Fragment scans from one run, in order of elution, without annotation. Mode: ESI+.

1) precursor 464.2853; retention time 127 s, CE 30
|mass|abundance [%]|
|---:|---:|
|57.0785|82|
|217.8894|99|
|229.2691|88|
|282.2695|100|
|323.2581|95|

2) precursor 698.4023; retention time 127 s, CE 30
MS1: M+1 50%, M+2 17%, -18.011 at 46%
|mass|abundance [%]|
|---:|---:|
|184.0731|100|
|185.0764|4|

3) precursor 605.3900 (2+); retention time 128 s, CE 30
|mass|abundance [%]|
|---:|---:|
|184.0731|53|
|185.0772|17|
|216.1228|36|
|356.7431|14|
|454.8004|13|
|498.3273|14|
|605.3973|100|
|912.5815|16|
|966.6979|15|
|1026.6154|13|

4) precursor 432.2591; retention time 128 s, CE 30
|mass|abundance [%]|
|---:|---:|
|88.1120|39|
|119.0851|100|
|135.0810|44|
|157.0843|22|

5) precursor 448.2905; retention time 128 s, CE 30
|mass|abundance [%]|
|---:|---:|
|65.9039|44|
|85.0285|98|
|88.1120|100|
|95.0856|55|
|119.0853|47|
|121.1014|47|
|123.0798|49|
|282.2361|46|

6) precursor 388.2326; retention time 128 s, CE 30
|mass|abundance [%]|
|---:|---:|
|56.0522|53|
|88.1118|100|
|135.0809|71|
|269.2484|52|
|325.6854|51|

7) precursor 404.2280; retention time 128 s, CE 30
|mass|abundance [%]|
|---:|---:|
|87.8133|80|
|104.2824|82|
|109.9299|93|
|127.0068|100|
|131.3304|84|
|133.3226|73|
|183.6236|79|
|203.3404|81|

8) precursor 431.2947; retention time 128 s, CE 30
|mass|abundance [%]|
|---:|---:|
|53.4983|80|
|92.8056|71|
|107.4530|100|
|211.8854|72|

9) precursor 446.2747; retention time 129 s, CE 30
|mass|abundance [%]|
|---:|---:|
|52.9175|79|
|88.1123|100|
|153.0909|85|
|315.0573|96|

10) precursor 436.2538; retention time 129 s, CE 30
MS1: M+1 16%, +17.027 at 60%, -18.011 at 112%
|mass|abundance [%]|
|---:|---:|
|70.9960|82|
|99.0439|100|
|186.9077|90|
|406.1935|91|

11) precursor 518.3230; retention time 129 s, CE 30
|mass|abundance [%]|
|---:|---:|
|88.1123|14|
|104.1065|63|
|184.0730|100|
|518.3224|18|

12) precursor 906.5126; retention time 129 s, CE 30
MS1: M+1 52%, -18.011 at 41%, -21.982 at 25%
|mass|abundance [%]|
|---:|---:|
|184.0732|100|
|185.0768|3|

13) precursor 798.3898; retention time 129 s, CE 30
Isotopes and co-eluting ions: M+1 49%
|mass|abundance [%]|
|---:|---:|
|85.0548|9|
|100.8759|9|
|184.0737|61|
|215.8805|9|
|225.1121|100|
|342.6922|10|
|467.2284|26|

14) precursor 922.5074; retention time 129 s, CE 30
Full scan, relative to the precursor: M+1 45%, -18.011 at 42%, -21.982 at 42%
|mass|abundance [%]|
|---:|---:|
|104.1072|3|
|184.0732|100|

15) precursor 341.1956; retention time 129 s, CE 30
|mass|abundance [%]|
|---:|---:|
|97.7169|90|
|122.8723|84|
|196.5699|98|
|202.5707|93|
|317.7161|100|

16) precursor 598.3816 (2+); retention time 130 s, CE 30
|mass|abundance [%]|
|---:|---:|
|184.0748|22|
|202.1085|25|
|246.1329|96|
|375.7670|40|
|476.3163|32|
|548.3398|31|
|598.3776|100|
|748.5470|21|
|868.5576|26|
|1102.9553|22|

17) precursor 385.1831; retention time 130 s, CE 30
|mass|abundance [%]|
|---:|---:|
|51.8401|96|
|112.7212|100|
|184.5949|93|

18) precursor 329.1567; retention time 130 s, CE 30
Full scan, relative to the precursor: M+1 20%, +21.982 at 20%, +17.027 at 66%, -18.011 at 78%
|mass|abundance [%]|
|---:|---:|
|70.0236|68|
|77.5890|80|
|79.2683|62|
|145.5717|71|
|254.5119|66|
|329.1538|100|

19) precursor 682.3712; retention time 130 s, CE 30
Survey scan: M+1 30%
|mass|abundance [%]|
|---:|---:|
|184.0732|100|

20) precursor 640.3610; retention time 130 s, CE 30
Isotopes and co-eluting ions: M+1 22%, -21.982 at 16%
|mass|abundance [%]|
|---:|---:|
|86.0962|3|
|184.0523|4|
|184.0731|100|

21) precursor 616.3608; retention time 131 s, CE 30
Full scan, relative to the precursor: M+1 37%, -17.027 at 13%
|mass|abundance [%]|
|---:|---:|
|86.0963|3|
|184.0731|100|
|270.9853|3|
|616.3582|4|

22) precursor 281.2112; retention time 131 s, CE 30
|mass|abundance [%]|
|---:|---:|
|57.0698|9|
|83.0493|4|
|104.9924|5|
|149.0231|67|
|150.0265|94|
|151.0283|100|
|152.0309|4|
|181.1580|4|

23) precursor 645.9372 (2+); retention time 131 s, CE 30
|mass|abundance [%]|
|---:|---:|
|140.1438|16|
|184.0734|100|
|334.7314|15|
|341.2455|12|
|476.3212|18|
|517.3527|11|
|596.3889|17|
|645.9382|82|
|858.9255|11|
|868.5457|13|

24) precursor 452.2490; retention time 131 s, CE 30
|mass|abundance [%]|
|---:|---:|
|53.2663|5|
|60.7383|5|
|65.0472|5|
|65.5302|5|
|66.1803|5|
|88.9767|5|
|97.3078|6|
|138.2720|5|
|311.2580|100|

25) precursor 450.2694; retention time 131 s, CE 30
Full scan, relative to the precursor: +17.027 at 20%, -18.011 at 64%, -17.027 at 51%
|mass|abundance [%]|
|---:|---:|
|51.5960|97|
|59.1038|99|
|78.5981|90|
|107.5061|85|
|213.6655|100|
|296.6892|97|
|298.8495|83|

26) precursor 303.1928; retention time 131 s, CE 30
|mass|abundance [%]|
|---:|---:|
|165.0922|69|
|303.1890|100|

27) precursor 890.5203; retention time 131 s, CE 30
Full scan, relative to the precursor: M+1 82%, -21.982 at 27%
|mass|abundance [%]|
|---:|---:|
|184.0732|100|

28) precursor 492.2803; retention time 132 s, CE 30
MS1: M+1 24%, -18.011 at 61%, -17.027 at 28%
|mass|abundance [%]|
|---:|---:|
|68.9026|37|
|108.0674|36|
|160.1110|38|
|281.9187|40|
|363.1735|100|

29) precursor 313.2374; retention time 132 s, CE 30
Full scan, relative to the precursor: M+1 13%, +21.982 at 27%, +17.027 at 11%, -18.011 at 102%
|mass|abundance [%]|
|---:|---:|
|181.0850|27|
|250.8320|21|
|313.2338|100|

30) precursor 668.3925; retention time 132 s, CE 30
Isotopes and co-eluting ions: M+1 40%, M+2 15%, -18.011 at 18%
|mass|abundance [%]|
|---:|---:|
|184.0731|100|

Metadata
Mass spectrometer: Thermo Orbitrap ID-X Tribrid
Method: positive mode lipidomics, C18
Run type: pooled QC
This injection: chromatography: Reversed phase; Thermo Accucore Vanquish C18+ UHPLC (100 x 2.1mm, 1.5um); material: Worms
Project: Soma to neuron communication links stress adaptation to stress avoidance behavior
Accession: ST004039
